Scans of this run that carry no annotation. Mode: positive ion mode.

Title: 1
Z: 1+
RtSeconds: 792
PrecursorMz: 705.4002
masses: [285.074,477.181,495.246,513.156,514.705,515.005,515.557,516.991,530.383,530.724,531.152,571.764,572.183,572.469]
heights: [399,324,468,804,244,287,211,298,266,220,256,423,999,529]

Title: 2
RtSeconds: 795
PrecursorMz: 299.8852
masses: [203.022,212.023,220.959,239.012,241.024,252.996,253.195,254.101,264.273,281.160,282.103]
heights: [104,273,39,737,81,127,64,312,129,658,999]

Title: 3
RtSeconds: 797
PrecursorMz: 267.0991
masses: [206.086,220.117,238.149,242.960,248.072,248.808,249.012]
heights: [607,999,584,367,861,609,229]

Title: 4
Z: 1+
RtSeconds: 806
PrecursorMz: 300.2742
masses: [200.960,264.023,282.071,282.296,283.139]
heights: [30,111,999,22,55]

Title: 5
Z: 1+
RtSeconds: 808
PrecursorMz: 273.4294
masses: [231.117,237.055]
heights: [806,999]

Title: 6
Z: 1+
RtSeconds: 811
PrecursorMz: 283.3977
masses: [239.054,249.086,251.015,265.053,269.960]
heights: [999,426,251,30,69]

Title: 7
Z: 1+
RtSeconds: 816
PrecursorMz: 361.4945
masses: [243.086,247.997,248.961,259.055,315.078,317.211,319.179,325.132,333.110,341.117,343.140,344.189,345.117,359.301]
heights: [103,241,375,273,215,134,154,281,279,251,999,748,210,107]

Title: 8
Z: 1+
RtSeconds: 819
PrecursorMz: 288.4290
masses: [200.051,213.023,216.023,226.024,232.023,243.117,246.179,266.992,270.118]
heights: [307,452,225,382,634,480,882,999,926]

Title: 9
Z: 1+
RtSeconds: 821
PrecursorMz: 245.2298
masses: [217.111,228.086]
heights: [999,48]

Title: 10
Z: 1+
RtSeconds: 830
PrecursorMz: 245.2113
masses: [200.052,217.107]
heights: [360,999]

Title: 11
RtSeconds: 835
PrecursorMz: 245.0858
masses: [209.148,217.147,225.961,228.117]
heights: [123,999,433,147]

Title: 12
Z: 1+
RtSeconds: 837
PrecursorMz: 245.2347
masses: [215.960,217.180,225.960]
heights: [551,589,999]

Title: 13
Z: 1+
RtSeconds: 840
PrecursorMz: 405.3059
masses: [232.893,261.023,300.120,309.026,311.742,315.157,317.258,346.126,364.210,368.961,387.138,388.110,388.332,389.096]
heights: [422,335,306,492,713,303,505,484,348,441,515,636,565,999]

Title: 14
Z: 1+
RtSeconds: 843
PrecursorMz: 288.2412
masses: [202.086,244.168,269.179,271.054,278.053]
heights: [999,59,417,650,225]

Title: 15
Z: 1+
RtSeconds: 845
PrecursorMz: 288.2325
masses: [200.025,213.023,217.020,223.209,228.086,229.054,243.086]
heights: [307,567,172,202,421,77,999]

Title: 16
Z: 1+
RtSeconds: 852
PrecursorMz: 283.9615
masses: [206.082,223.148,237.054,238.933,240.054,242.055,255.211,256.114,259.864,262.898,265.242,266.180,267.105]
heights: [117,610,292,673,49,305,283,81,107,869,465,676,999]

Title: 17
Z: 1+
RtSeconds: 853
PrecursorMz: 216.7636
masses: [200.336]
heights: [999]

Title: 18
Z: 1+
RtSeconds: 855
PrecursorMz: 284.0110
masses: [222.959,223.244,255.117,265.023,265.269,267.179]
heights: [250,191,340,699,74,999]

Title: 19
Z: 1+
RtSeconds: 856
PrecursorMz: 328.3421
masses: [212.093,215.035,229.178,229.992,241.024,244.148,253.961,270.131,274.181,275.148,282.117,291.117,292.184,310.176]
heights: [510,109,41,41,139,216,48,202,118,178,51,236,242,999]

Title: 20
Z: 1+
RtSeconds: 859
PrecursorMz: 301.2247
masses: [214.242,214.961,240.084,241.055,256.993,273.117,282.084,282.319]
heights: [64,588,48,323,541,829,999,132]

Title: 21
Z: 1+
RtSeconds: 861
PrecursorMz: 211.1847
masses: [201.492]
heights: [999]

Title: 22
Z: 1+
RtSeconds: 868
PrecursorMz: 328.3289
masses: [212.069,293.179,295.926,300.210,310.142,310.335]
heights: [634,232,83,259,999,588]

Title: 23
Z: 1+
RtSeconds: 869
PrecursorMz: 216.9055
masses: [216.086]
heights: [999]

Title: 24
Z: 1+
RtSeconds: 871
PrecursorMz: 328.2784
masses: [212.075,226.944,230.182,242.983,243.139,253.055,268.991,281.117,284.063,294.992,303.992,309.332,310.194,311.278]
heights: [201,33,333,150,39,92,68,97,87,71,51,152,999,154]

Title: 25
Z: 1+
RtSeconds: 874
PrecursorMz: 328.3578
masses: [211.055,212.072,212.989,230.166,257.989,268.148,271.210,300.211,309.898,310.171,311.128]
heights: [136,271,44,211,23,104,83,69,138,999,217]

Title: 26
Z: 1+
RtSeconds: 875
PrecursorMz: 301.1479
masses: [200.025,215.054,218.022,236.086,240.116,241.119,241.194,256.022,259.024,282.086,283.122,284.144,291.054]
heights: [49,105,124,92,73,249,78,142,112,999,261,34,308]

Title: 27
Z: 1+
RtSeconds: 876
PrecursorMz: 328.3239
masses: [209.023,212.023,213.037,230.084,284.149,310.181,310.898]
heights: [99,68,158,295,141,999,58]

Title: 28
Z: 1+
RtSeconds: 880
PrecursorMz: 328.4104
masses: [212.040,215.085,216.086,230.085,230.269,230.960,242.992,244.136,269.242,293.118,294.242,310.169,310.375,311.129]
heights: [999,55,124,569,154,34,62,144,94,114,32,647,98,268]

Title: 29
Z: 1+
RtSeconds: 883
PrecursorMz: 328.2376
masses: [203.023,212.045,212.992,215.004,225.930,230.082,231.032,243.083,267.116,271.961,292.151,309.129,310.193,311.057]
heights: [69,844,29,159,30,999,41,47,30,106,123,70,447,41]

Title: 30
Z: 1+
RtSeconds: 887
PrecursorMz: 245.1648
masses: [217.072,217.284,226.023]
heights: [999,25,147]

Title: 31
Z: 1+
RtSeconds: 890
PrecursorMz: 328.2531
masses: [212.041,213.117,230.113,230.232,243.023,284.148,285.054,309.182,310.125,310.387,311.260,319.710]
heights: [999,66,432,30,55,87,137,44,996,43,135,61]

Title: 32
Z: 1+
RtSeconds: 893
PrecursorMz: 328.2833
masses: [212.042,213.061,215.083,215.898,230.073,242.968,291.199,297.023,310.135,311.107]
heights: [426,100,70,23,103,86,76,37,999,49]

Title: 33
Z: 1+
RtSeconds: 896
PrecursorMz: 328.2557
masses: [212.071,214.991,227.210,230.013,230.263,242.964,285.055,309.305,310.170,310.344,311.179,313.210]
heights: [334,38,36,140,22,23,39,37,999,123,84,71]

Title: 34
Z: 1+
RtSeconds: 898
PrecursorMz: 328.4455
masses: [230.045,251.148,310.188,310.384,311.262]
heights: [370,174,999,76,61]

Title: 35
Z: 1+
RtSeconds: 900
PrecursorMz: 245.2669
masses: [217.099]
heights: [999]

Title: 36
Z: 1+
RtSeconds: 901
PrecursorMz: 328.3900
masses: [212.002,222.052,225.055,230.126,230.241,271.992,277.929,292.147,310.164,311.178]
heights: [999,32,162,415,57,101,65,38,879,113]

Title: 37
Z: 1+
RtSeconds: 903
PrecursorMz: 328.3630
masses: [212.092,213.023,215.047,226.023,227.273,229.023,230.084,231.073,243.992,271.117,286.117,301.117,310.144,311.156]
heights: [999,61,92,56,54,60,644,100,64,62,53,126,709,127]

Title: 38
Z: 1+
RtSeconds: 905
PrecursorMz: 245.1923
masses: [217.088]
heights: [999]

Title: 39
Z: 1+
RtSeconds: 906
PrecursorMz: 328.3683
masses: [204.054,212.058,213.148,230.047,263.961,275.086,298.055,310.138,311.084]
heights: [69,305,35,285,52,79,50,999,40]

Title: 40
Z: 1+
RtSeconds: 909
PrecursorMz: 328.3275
masses: [212.070,213.023,230.135,231.085,243.067,244.063,245.085,270.176,274.996,285.180,309.097,310.169,311.272,312.148]
heights: [673,45,286,66,102,55,47,162,88,105,50,999,61,63]

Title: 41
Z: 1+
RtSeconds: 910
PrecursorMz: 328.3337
masses: [208.086,212.046,216.085,230.093,265.148,269.116,270.146,271.961,283.023,291.138,292.023,297.055,310.222,311.211]
heights: [138,527,91,133,122,67,480,122,68,90,73,65,999,367]

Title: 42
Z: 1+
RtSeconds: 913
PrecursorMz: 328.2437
masses: [212.043,213.147,215.069,216.053,230.141,231.049,242.998,270.124,275.241,291.086,309.117,310.150]
heights: [457,29,106,20,59,51,188,137,28,107,36,999]

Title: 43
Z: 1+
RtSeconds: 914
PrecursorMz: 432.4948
masses: [203.056,213.117,229.273,251.160,256.242,269.166,279.047,339.180,374.149,392.680,397.323,414.174,415.107,424.722]
heights: [292,223,313,664,255,534,252,210,300,239,302,999,344,433]

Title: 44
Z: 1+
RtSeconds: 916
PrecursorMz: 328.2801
masses: [202.962,212.071,213.009,215.183,230.105,243.015,267.053,281.086,282.148,300.211,309.209,310.145,310.320,311.084]
heights: [26,152,36,99,146,169,37,52,109,73,31,999,150,23]

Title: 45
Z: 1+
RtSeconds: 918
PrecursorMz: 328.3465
masses: [212.046,212.958,215.076,230.029,234.114,281.961,283.006,310.203,311.163]
heights: [294,26,125,81,24,99,71,999,300]

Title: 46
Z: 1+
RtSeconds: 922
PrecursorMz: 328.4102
masses: [212.016,213.085,216.022,225.992,230.027,242.946,243.977,252.148,269.111,270.238,292.002,300.992,310.174,311.145]
heights: [160,64,27,92,50,36,80,57,35,62,72,34,999,248]

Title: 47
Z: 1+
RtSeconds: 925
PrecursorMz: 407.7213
masses: [209.021,211.057,255.987,257.170,262.139,306.116,318.242,348.165,361.243,361.909,364.151,375.160,389.182,390.222]
heights: [248,218,235,279,533,516,218,319,276,315,336,272,999,890]

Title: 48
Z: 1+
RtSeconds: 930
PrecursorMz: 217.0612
masses: [208.992]
heights: [999]

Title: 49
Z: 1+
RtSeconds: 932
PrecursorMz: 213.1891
masses: [200.929]
heights: [999]

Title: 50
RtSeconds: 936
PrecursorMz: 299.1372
masses: [200.148,238.020,270.038,280.211,281.184,282.031]
heights: [280,580,207,211,999,795]

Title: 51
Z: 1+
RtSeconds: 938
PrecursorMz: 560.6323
masses: [380.331,398.325,399.334,400.275]
heights: [124,999,249,30]

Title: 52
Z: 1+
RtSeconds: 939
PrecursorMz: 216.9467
masses: [208.961,210.991]
heights: [999,148]

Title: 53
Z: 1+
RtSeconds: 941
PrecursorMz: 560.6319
masses: [366.308,380.302,381.337,398.353,399.343,543.187]
heights: [26,104,52,999,240,26]

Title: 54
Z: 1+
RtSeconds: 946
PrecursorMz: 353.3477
masses: [203.242,205.117,282.078,294.049,294.241,295.101,311.131,311.304,312.060,317.197,322.180,325.155,329.267,335.267]
heights: [37,32,29,999,97,96,484,42,75,36,43,47,151,45]

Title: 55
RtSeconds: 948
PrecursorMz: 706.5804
masses: [366.177,367.333,380.362,398.379,399.313,560.381,561.432]
heights: [25,26,59,509,82,999,165]

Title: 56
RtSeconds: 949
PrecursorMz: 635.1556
masses: [324.117,346.052,371.286,456.301,498.108,519.398,546.207,574.268,589.120,595.586,598.322,616.166,617.230,618.307]
heights: [729,521,536,911,639,527,681,838,598,643,657,733,999,529]

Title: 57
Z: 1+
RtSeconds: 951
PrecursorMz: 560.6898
masses: [253.212,366.310,367.366,380.335,381.317,384.332,398.329,398.473,399.342,400.326,424.117,546.398]
heights: [27,105,73,311,83,28,999,62,299,75,25,33]

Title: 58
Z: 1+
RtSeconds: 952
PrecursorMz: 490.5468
masses: [208.117,301.055,302.068,318.099,319.091,360.038,437.372,452.836,455.309,459.187,472.068,473.205,473.370,473.559]
heights: [55,50,117,58,53,67,104,47,87,48,105,999,143,89]

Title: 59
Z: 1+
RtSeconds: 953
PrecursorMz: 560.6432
masses: [254.079,366.301,367.328,380.336,381.349,384.253,398.325,399.363,399.493,400.349,541.212]
heights: [25,77,59,266,76,24,999,298,32,53,23]

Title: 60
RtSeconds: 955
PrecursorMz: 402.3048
masses: [273.086,292.069,300.066,301.157,321.273,327.961,342.992,366.141,367.336,383.267,384.198,384.310,385.115,393.211]
heights: [142,159,171,148,244,472,235,364,201,340,999,213,298,226]

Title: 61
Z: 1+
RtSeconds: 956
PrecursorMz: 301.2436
masses: [209.055,216.179,240.305,241.052,259.111,271.054,283.148]
heights: [715,343,654,153,65,715,999]

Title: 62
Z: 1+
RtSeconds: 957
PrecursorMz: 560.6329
masses: [314.121,366.264,367.253,373.261,380.337,381.357,384.361,398.338,399.345,400.325,500.275,542.218,543.140,543.360]
heights: [25,118,60,26,226,72,22,999,256,69,21,30,66,31]

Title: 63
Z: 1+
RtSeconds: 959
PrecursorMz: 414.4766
masses: [239.197,251.183,257.123,319.055,355.172,361.299,378.038,379.342,380.425,382.243,382.455,396.312,397.311,405.117]
heights: [421,122,490,95,90,110,93,385,101,192,104,999,893,96]

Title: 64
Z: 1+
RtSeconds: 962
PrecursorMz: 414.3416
masses: [239.250,253.156,257.204,260.101,269.173,331.048,360.153,367.117,377.279,379.345,383.279,395.318,396.293,397.347]
heights: [117,112,226,79,160,78,82,85,213,121,96,999,594,502]

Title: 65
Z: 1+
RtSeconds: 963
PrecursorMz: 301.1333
masses: [206.992,230.022,254.023,263.898,282.083,283.148]
heights: [792,61,178,318,999,261]

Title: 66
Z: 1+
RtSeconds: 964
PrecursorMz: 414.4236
masses: [239.115,251.157,252.099,257.196,260.085,269.162,354.166,377.301,378.292,379.345,382.275,395.337,396.297,397.280]
heights: [104,117,68,45,45,102,71,302,113,65,167,999,490,267]

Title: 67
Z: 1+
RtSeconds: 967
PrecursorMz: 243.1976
masses: [216.023,226.961]
heights: [999,634]

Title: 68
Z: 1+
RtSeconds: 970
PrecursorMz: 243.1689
masses: [215.898]
heights: [999]

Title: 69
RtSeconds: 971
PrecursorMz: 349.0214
masses: [235.117,269.242,277.081,302.162,303.141,304.211,306.131,307.072,313.185,320.337,329.876,330.148,331.160,334.180]
heights: [155,178,355,354,441,180,161,312,201,290,158,999,309,167]

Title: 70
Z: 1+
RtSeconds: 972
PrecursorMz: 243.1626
masses: [200.148,216.056]
heights: [999,912]

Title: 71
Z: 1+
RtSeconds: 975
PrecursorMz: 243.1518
masses: [216.117]
heights: [999]

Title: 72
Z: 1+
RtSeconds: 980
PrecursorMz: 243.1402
masses: [215.929,218.867]
heights: [673,999]

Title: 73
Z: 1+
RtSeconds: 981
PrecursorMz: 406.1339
masses: [251.033,267.067,267.276,268.111,285.120,326.117,347.111,361.117,362.174,377.242,387.147,388.178,389.132,397.273]
heights: [24,999,68,82,50,34,227,26,81,28,61,127,34,24]

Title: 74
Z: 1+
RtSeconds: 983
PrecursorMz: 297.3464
masses: [210.992,260.993,265.095,279.098]
heights: [159,380,535,999]

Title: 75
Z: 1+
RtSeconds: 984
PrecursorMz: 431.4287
masses: [217.071,218.047,243.034,277.078,292.089,331.024,348.179,377.305,394.958,395.345,396.298,413.284,413.398,414.088]
heights: [561,94,95,117,123,96,95,166,100,182,224,999,166,232]

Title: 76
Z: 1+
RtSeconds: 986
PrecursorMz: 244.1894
masses: [200.027,228.023]
heights: [999,254]

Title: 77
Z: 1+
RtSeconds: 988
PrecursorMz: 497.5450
masses: [312.134,350.150,354.088,354.242,366.214,382.070,417.131,417.711,420.076,438.226,444.117,479.117,479.309,480.107]
heights: [207,361,999,172,164,167,252,270,180,165,210,636,259,520]

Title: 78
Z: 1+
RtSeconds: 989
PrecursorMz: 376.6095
masses: [223.059,229.063,233.126,267.180,280.083,281.054,302.114,329.994,340.271,348.125,358.085,358.356,359.142,367.118]
heights: [99,252,124,101,279,271,96,128,167,192,999,244,166,185]

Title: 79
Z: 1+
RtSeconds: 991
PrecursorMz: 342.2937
masses: [212.050,222.117,230.096,241.928,258.117,263.147,279.117,280.053,284.141,295.991,306.180,314.115,324.239,325.060]
heights: [509,95,525,59,81,65,272,78,144,115,261,60,999,64]

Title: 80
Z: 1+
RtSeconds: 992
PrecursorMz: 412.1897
masses: [239.178,249.111,256.126,267.126,285.135,341.256,369.095,375.223,393.145,394.287,395.286,396.259,397.238,398.283]
heights: [163,243,187,423,228,430,160,226,671,999,202,188,789,324]

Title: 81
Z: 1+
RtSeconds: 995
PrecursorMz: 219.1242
masses: [218.492]
heights: [999]

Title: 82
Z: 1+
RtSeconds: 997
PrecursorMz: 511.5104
masses: [350.133,351.110,354.133,355.113,378.183,392.124,393.116,410.148,420.116,421.104,434.128,435.143,452.122,453.147]
heights: [861,226,237,90,82,868,204,211,999,240,480,121,250,80]

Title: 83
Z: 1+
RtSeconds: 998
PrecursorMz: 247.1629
masses: [202.102,219.128]
heights: [98,999]

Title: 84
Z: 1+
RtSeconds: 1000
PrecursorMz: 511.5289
masses: [350.134,351.115,352.115,354.103,378.077,392.119,393.120,410.148,420.109,420.259,421.120,434.125,435.129,452.114]
heights: [843,241,96,395,70,937,278,300,999,106,366,481,226,346]

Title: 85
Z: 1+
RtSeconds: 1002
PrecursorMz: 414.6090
masses: [222.992,224.129,231.179,253.223,297.149,298.054,341.997,343.272,368.149,396.076,396.290,397.179,398.300,399.304]
heights: [259,392,233,999,767,348,391,711,243,619,612,518,389,563]

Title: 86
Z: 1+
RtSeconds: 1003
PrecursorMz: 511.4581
masses: [349.141,350.115,351.203,354.126,378.086,392.134,393.168,410.126,420.110,421.086,434.137,435.034,452.130,453.200]
heights: [65,810,74,215,65,755,216,195,999,163,395,100,307,79]

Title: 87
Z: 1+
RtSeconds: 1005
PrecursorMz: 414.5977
masses: [225.086,253.196,290.211,342.184,343.265,343.413,347.054,379.373,384.242,385.304,396.316,397.068,398.217,399.283]
heights: [222,842,193,190,999,285,212,173,231,183,888,241,432,654]

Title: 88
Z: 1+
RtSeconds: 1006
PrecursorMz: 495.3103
masses: [362.131,363.123,394.134,404.097,405.135,436.156,437.181,478.149]
heights: [999,237,53,654,148,450,101,23]

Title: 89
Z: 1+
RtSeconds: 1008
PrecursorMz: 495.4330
masses: [362.128,362.320,363.152,404.138,405.130,436.143,437.138]
heights: [999,44,301,656,158,444,99]

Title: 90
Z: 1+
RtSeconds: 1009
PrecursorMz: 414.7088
masses: [203.992,225.149,250.117,253.165,257.211,260.055,268.136,302.103,306.117,310.180,343.246,396.231,397.157,398.207]
heights: [565,519,850,695,433,651,517,572,655,759,690,692,999,664]

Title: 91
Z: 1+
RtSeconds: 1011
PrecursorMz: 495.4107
masses: [362.121,363.129,404.121,405.132,436.144,437.161]
heights: [999,222,531,148,410,94]

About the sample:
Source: Salinispora
Acquired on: amaZon X
Preparation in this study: Crude extracts of Salinispora cultures analysed by LC-MS/MS in positive mode on an amaZon X ion-trap instrument.
Sample: method: positive mode, amaZon X ion trap; material: crude extract of culture
Project: Salinispora species from Brazil
